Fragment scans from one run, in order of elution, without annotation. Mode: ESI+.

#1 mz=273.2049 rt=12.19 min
129.0732:7 143.0475:73 161.1007:100 228.1582:4 229.2258:4 241.1015:17

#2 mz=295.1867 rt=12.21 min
183.0185:50 232.9117:100 233.8686:7 238.2833:6 245.2670:7 249.2786:4 250.2737:7 251.0942:13 252.1404:6 253.2756:5 263.2571:33 264.0865:6 265.1750:13 266.2975:4 267.2686:4 277.2775:27 280.2775:7

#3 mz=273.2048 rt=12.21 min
129.1047:8 143.0901:77 161.0883:100 215.2375:4 228.2663:8 229.2125:5 230.2282:6 241.1678:20 255.2896:4

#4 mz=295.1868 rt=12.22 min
183.1010:30 218.9714:4 232.9286:100 233.9238:5 238.2800:4 251.0993:6 252.2015:6 263.2966:18 264.1584:5 265.1774:10 277.2797:26

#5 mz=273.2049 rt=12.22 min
129.1423:5 143.0715:71 161.0727:100 215.2550:7 227.1842:4 228.1442:7 229.1633:5 230.1853:6 231.1792:6 241.1296:19 243.2556:5

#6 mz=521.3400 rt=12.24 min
502.7186:100 503.5724:47

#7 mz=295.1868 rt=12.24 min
183.0915:24 232.9001:100 234.0182:6 238.2958:5 250.3138:5 251.1075:11 252.3130:5 253.2946:5 263.3043:16 264.2810:5 265.2060:9 267.2140:8

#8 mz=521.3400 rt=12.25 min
502.6501:100 503.5748:49

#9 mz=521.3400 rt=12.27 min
502.6771:100 503.5190:57

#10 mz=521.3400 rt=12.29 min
185.1819:6 503.5101:100

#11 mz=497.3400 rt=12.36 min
185.1441:4 478.6786:100 479.5304:59

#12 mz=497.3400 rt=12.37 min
478.6579:100 479.4081:23

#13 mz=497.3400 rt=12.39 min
184.0975:100 185.0662:10 479.3514:99

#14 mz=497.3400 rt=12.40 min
478.6574:100 479.3955:26

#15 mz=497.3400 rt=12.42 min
184.0841:25 478.5193:100 479.3617:35

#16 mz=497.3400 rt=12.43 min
184.0992:24 478.5845:100 479.3925:29

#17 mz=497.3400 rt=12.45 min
184.0988:100 185.0610:7 479.3941:69

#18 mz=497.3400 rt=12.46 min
184.1091:100 185.0550:7 479.3679:99

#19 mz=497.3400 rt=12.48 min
184.0675:48 185.0512:5 478.4121:100 479.3788:63

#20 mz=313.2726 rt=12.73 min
95.1245:41 97.1154:14 103.1299:5 109.1409:35 111.1150:7 123.1293:27 125.1311:8 137.1377:15 151.1399:9 165.1467:7 221.2467:10 239.2780:43 257.2830:100 281.2928:10

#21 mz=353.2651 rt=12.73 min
155.1227:23 217.1599:19 279.2983:24 281.1171:21 291.1976:40 292.9879:63 295.3521:24 297.3112:34 307.2846:56 309.2682:93 310.1613:30 311.0739:23 321.3172:58 322.3660:32 323.1026:99 325.0564:100 335.3849:87 336.6689:36

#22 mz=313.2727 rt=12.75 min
95.1160:39 97.1266:13 103.0982:5 109.1180:37 111.1296:6 123.1069:28 137.1456:16 151.1456:8 165.1779:7 221.2422:9 239.2439:45 257.2993:100 281.2772:9

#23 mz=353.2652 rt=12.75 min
136.9184:17 177.9780:21 204.1848:9 234.0457:17 264.2591:11 293.0111:100 295.2488:37 296.2810:16 297.2998:24 302.2581:11 307.2778:38 309.2000:43 310.3543:26 311.2684:13 320.3489:21 321.3820:27 323.0145:71 325.1998:60

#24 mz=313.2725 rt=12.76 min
95.1226:39 103.1222:5 123.1353:25 125.1627:7 137.1757:15 151.1446:8 165.1923:7 221.2773:9 239.2473:41 257.3205:100 281.2984:8

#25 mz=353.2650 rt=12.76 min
251.0251:12 266.2979:11 279.3185:21 281.0658:10 290.1854:11 291.2684:10 293.0385:30 303.3691:10 306.9935:28 308.1827:62 309.3636:100 310.3515:23 311.1788:39 320.2986:27 323.2686:26 325.1947:47 326.9164:10 334.7050:24

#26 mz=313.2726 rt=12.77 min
95.1075:40 109.1494:36 111.1456:7 123.1413:25 125.1369:8 137.1364:15 151.1393:9 165.1678:6 239.2632:43 257.3072:100 281.3072:10

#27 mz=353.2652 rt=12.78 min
193.0889:11 195.2005:10 269.3089:14 273.2649:12 279.2811:21 283.2609:10 293.0772:54 297.3180:20 307.3607:15 308.2941:45 309.3434:42 310.3014:24 311.2660:14 321.3436:59 322.9845:100 324.3901:23 325.1870:20 334.3689:9

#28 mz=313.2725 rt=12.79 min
95.1342:37 103.1012:5 123.1645:27 125.1583:7 137.1485:15 221.2803:10 239.2506:43 257.3098:100 281.3427:11

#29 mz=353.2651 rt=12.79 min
184.1902:24 188.2173:21 234.1720:26 241.2114:18 291.1189:26 293.1539:100 307.2676:75 308.2559:49 309.3069:65 310.3527:51 314.7596:16 322.3169:39 323.1317:86 324.0656:27 325.2079:32 335.4026:96 336.1739:19 339.3269:19

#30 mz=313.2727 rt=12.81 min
95.1016:37 103.0911:6 109.1174:34 111.1460:6 123.1121:23 125.1334:8 137.1234:16 151.1162:8 165.1465:6 221.2510:9 239.2268:40 257.2782:100 281.2805:18

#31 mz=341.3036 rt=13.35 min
103.1112:12 109.1420:100 123.1393:85 125.1605:15 137.1585:48 151.1599:23 165.1520:17 173.1735:10 179.2041:12 187.1534:14 193.1481:11 201.1330:17 215.2257:16 229.2361:12 249.2915:32 267.3025:90 309.3342:28 323.3657:12

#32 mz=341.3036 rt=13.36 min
109.1360:26 111.1500:16 123.1637:23 137.1419:15 151.1493:6 201.1812:4 215.1824:5 249.3134:9 267.3259:24 285.3560:100 309.2950:9

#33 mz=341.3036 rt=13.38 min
99.1263:6 117.1382:9 121.1296:9 123.1476:100 135.1372:11 149.1417:13 159.2047:9 177.2310:9 179.2156:16 193.2205:17 195.2289:6 201.2238:20 207.2631:7 215.2356:21 229.2157:11 291.1977:6 295.1821:9 309.3828:37

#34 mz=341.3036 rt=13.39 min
109.1222:25 123.1578:25 137.1567:12 151.1613:8 165.2083:4 267.3033:24 285.3499:100 309.3497:6

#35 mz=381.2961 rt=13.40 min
174.1542:15 209.1258:20 248.2167:22 269.1057:30 280.2629:14 291.3322:17 297.2469:15 319.8580:15 321.3185:17 324.3495:14 325.1921:25 335.3327:69 336.3525:100 337.3878:26 349.3108:82 350.3159:29 363.3687:45 366.3807:23

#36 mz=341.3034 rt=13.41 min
109.1144:26 123.1309:24 125.1113:6 137.1247:15 151.1169:8 249.3022:10 267.3286:31 285.2994:100 309.3250:6

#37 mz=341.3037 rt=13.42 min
97.1006:5 109.1208:85 121.1372:9 123.1580:81 135.1396:9 137.1563:52 149.1326:7 153.1780:11 173.2158:8 179.2108:13 181.1803:5 201.1753:15 215.2605:13 229.2838:9 267.3307:100 277.2823:10 309.3490:24 323.3391:10

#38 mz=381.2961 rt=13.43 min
210.1915:26 225.2779:26 235.0972:17 269.2468:43 291.2864:19 293.2468:20 307.2069:18 321.3932:27 324.2892:17 325.2606:64 334.8604:21 336.3721:69 337.4082:44 349.3358:100 350.3986:18 351.0951:17 352.3484:31 363.1485:44

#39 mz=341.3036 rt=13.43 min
109.1286:22 111.1408:15 123.1345:22 137.1301:15 151.1666:6 165.2165:4 201.1764:5 215.1800:4 267.3257:24 285.3292:100 309.3065:5

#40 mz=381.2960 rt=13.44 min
210.1456:37 235.1814:14 269.2810:19 279.2858:18 283.2313:43 297.3474:15 309.3819:15 319.3898:14 321.3036:15 323.2315:25 324.3280:35 325.2564:30 335.3411:43 336.3105:93 349.1984:100 351.2643:25 352.7749:15 363.3280:64

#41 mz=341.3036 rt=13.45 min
125.1591:46 131.1751:10 135.1691:18 137.1468:100 139.1306:15 149.1407:14 163.1874:11 167.1907:15 173.1895:17 181.2119:10 187.1840:20 193.1759:29 201.1800:30 243.2823:11 265.3344:21 286.1287:12 309.3602:43 323.3676:22

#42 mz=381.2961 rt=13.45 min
189.2084:25 209.8642:38 255.2956:22 269.1452:60 281.2904:23 283.3461:29 291.3168:23 321.3182:71 322.2513:16 323.2755:23 334.3938:21 335.3391:100 336.3156:69 337.3020:35 339.3277:22 349.2744:85 350.2809:19 351.2160:22

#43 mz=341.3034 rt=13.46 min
113.1418:10 135.1737:14 137.1837:100 139.1365:12 151.1691:42 153.1647:12 159.1658:10 165.1961:25 167.1714:13 173.1984:14 179.2141:15 187.1837:23 193.2059:17 215.2101:22 229.2509:15 247.3099:12 298.3065:9 309.3358:32

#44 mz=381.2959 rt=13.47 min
209.1885:18 210.0514:24 269.2350:30 291.1509:25 305.3306:16 307.1145:21 321.3141:75 323.3289:30 325.2124:19 335.2874:84 336.3153:84 337.1883:23 338.2796:30 349.2973:78 350.2465:23 351.1385:22 361.1613:15 363.4028:100

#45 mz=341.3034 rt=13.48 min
117.1339:9 123.1593:100 135.1468:15 137.1736:56 149.1476:14 151.1752:38 153.1409:14 167.2008:8 173.1567:10 179.1811:11 187.2087:14 193.2033:19 201.2044:16 229.2296:19 249.2962:46 277.2880:9 309.3336:30 323.3991:13

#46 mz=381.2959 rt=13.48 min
189.2056:20 210.0971:54 215.2337:28 269.3048:57 283.3494:37 321.2720:87 323.3224:36 325.0941:19 335.2878:100 336.3823:84 337.1908:40 338.3318:19 345.2893:23 349.2036:89 358.2768:26 363.3813:88 364.4065:30 369.9803:16

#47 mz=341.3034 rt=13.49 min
109.1497:23 111.1528:14 123.1422:20 125.1688:4 137.1431:13 151.1601:8 165.2096:4 267.3281:25 285.3530:100 309.3315:5

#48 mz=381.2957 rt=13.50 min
189.1481:25 200.9063:17 234.1485:15 235.1724:18 269.0164:31 280.1166:14 291.1808:21 293.1854:16 301.2859:16 321.3351:38 324.2981:18 325.1120:48 335.3378:69 345.2740:14 349.2931:100 350.1498:15 353.3683:16 363.3874:55

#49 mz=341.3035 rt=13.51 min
109.1290:24 111.1268:15 123.1375:21 125.1436:5 137.1276:13 151.1392:6 165.1961:4 215.1979:4 249.3019:9 285.3405:100 309.3129:5

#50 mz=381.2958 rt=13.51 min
210.2087:16 245.1969:12 247.2161:12 282.0898:12 283.3426:74 291.2836:16 307.2065:21 310.3457:12 321.3463:81 325.2278:24 335.3568:51 336.3044:66 337.3773:41 339.3633:12 351.2260:19 353.4022:26 363.4427:100 365.2810:12

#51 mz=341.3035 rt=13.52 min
103.1372:10 117.1276:8 121.1461:10 123.1588:92 135.1514:11 139.1819:7 149.1380:10 151.1717:24 179.2260:12 187.1652:13 193.2135:12 201.1419:16 215.2340:19 243.2101:8 265.3036:12 267.3139:100 309.3355:29 323.3812:10

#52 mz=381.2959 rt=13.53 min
135.1442:22 185.2077:16 210.1582:22 269.2597:37 281.3100:17 291.1382:19 307.0884:23 321.3513:54 322.3256:14 324.3837:37 325.2608:42 335.3660:43 336.4188:44 337.3854:22 345.4037:44 349.1887:91 350.1451:18 363.4284:100

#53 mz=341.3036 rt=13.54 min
109.1106:24 123.1349:21 125.1530:5 137.1810:14 151.1697:8 165.1832:5 215.2079:4 285.3349:100 309.3407:8

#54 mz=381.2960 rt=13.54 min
121.1112:16 167.0702:20 209.1536:18 210.0999:32 269.2053:51 283.2858:80 305.2953:15 309.3871:17 325.1805:55 334.3009:16 335.3112:74 336.2728:100 337.2556:26 345.3689:27 349.2464:86 350.2288:19 363.3903:69 364.6797:23

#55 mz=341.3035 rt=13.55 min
103.0679:10 109.1245:82 123.1433:79 125.1252:15 137.1087:56 151.1616:26 165.1998:17 173.1585:10 179.2176:11 187.1868:10 193.1572:14 201.1378:11 215.2758:15 229.2830:12 267.3100:100 277.2574:11 309.3023:35 323.3441:14

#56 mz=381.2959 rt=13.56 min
210.0710:19 269.1421:37 283.1938:83 292.9814:21 297.3476:13 307.3508:33 309.3177:17 321.1841:99 325.1759:27 335.2137:75 336.3707:78 337.3571:13 345.3430:14 349.2081:100 350.1497:14 362.6559:25 363.3306:80 372.3445:24

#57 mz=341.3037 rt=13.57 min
109.1329:26 111.1204:15 123.1209:20 137.1229:13 151.1515:7 215.1997:4 249.3093:8 267.3024:27 285.3431:100 309.2340:8

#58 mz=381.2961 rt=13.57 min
187.1400:13 210.1021:32 269.0966:16 281.2447:20 297.1311:18 321.2822:54 324.2249:14 325.2943:33 335.2653:86 336.2514:69 337.3748:22 349.2510:64 350.0976:19 351.0821:24 362.2364:16 363.3018:100 375.0363:13 377.2195:15

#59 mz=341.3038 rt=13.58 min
109.1263:25 111.1458:18 123.1184:23 125.1102:4 137.1459:15 151.1432:7 165.1458:5 201.1392:5 215.2120:5 249.2783:9 267.3341:28 277.2990:4 285.3305:100 309.2848:10

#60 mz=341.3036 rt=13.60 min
103.1320:13 109.1100:100 111.1456:56 123.1391:73 131.1348:9 135.1006:9 137.1286:52 149.1230:9 151.1296:23 153.1547:9 165.1942:15 187.1277:13 201.2231:13 215.2179:20 229.1938:12 249.2689:35 267.3364:100 309.3052:36

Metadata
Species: Homo sapiens
MS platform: LTQ Orbitrap Velos (Thermo Scientific)
Run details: material: maternal plasma
Study: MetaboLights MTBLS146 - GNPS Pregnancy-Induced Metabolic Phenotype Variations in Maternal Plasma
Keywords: Homo sapiens
